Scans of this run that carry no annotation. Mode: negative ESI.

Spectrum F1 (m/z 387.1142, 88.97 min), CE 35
341.1172: 100%; 371.3835: 44%; 369.2610: 20%; 343.1238: 6%; 232.9403: 4%

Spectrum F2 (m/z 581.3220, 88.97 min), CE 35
563.3644: 100%; 347.4026: 9%; 365.4513: 5%; 536.9744: 5%; 565.4443: 4%

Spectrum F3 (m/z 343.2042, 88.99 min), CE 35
299.2691: 100%; 325.3516: 20%

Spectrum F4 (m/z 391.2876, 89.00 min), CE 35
345.2138: 100%; 373.4139: 44%; 337.3551: 10%; 372.6664: 9%; 355.1407: 7%; 239.2151: 7%; 374.4017: 5%

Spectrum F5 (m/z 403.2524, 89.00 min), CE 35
385.3438: 100%; 387.4153: 51%; 359.3221: 50%; 357.2658: 39%; 207.0944: 18%; 339.2499: 13%; 397.2374: 11%; 386.3417: 10%; 323.1393: 9%; 369.1684: 9%; 149.1968: 8%; 253.0399: 7%; 229.1905: 7%; 153.0959: 7%

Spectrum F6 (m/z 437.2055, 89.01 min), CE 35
393.3366: 100%; 227.0668: 69%; 211.1182: 48%; 390.8775: 47%; 418.8866: 34%; 225.1259: 28%; 155.0401: 26%; 365.3231: 23%; 357.3312: 23%; 419.5170: 23%; 173.0964: 21%; 422.2862: 20%; 395.3777: 20%; 337.2346: 14%

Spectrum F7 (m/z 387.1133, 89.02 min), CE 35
341.2602: 100%; 371.3878: 57%; 369.4537: 25%; 343.3253: 11%; 368.7877: 7%; 355.0248: 5%; 323.2282: 4%; 357.3727: 3%

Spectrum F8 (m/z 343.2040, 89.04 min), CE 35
299.3107: 100%; 300.2742: 55%; 325.2886: 18%; 326.2440: 12%; 271.3171: 4%; 273.2793: 3%; 158.9454: 3%

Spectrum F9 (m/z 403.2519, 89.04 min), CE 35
385.2632: 100%; 357.1438: 63%; 387.4015: 41%; 339.3032: 33%; 359.2661: 33%; 253.2636: 15%; 369.2802: 10%; 323.3445: 9%; 331.1799: 8%; 229.2045: 7%; 234.8638: 5%; 356.0333: 4%; 382.2253: 4%; 313.3033: 4%

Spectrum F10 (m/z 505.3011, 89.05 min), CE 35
255.3184: 100%; 459.4455: 69%; 267.1005: 32%; 249.0810: 32%; 461.4066: 25%; 487.0789: 16%; 449.1847: 12%; 443.3452: 12%; 470.3265: 11%; 468.5038: 10%; 391.1668: 10%; 469.5451: 6%; 371.0771: 6%; 281.2915: 5%

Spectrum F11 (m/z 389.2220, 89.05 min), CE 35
371.3222: 100%; 372.4400: 14%; 345.3576: 13%; 373.4413: 10%; 317.2899: 10%; 261.2306: 5%; 343.3270: 5%; 209.0393: 4%; 291.3424: 4%

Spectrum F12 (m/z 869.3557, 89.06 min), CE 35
851.3834: 100%; 749.3182: 50%; 850.2967: 41%; 823.5595: 38%; 822.1922: 29%; 445.3442: 26%; 475.4304: 21%; 824.2092: 18%; 597.1000: 17%; 853.5273: 17%; 782.7717: 16%; 649.1801: 16%; 785.3132: 16%; 783.5423: 15%

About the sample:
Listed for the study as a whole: Petroselinum crispum, blank sample
MS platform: LTQ-FT (Thermo Fisher Scientific)
Sample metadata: cultivar: Paramount; organism: Petroselinum crispum; treatment: cultivation shelf grown, 15N labeled; tissue: root
Study: LC-MS analysis of parsley
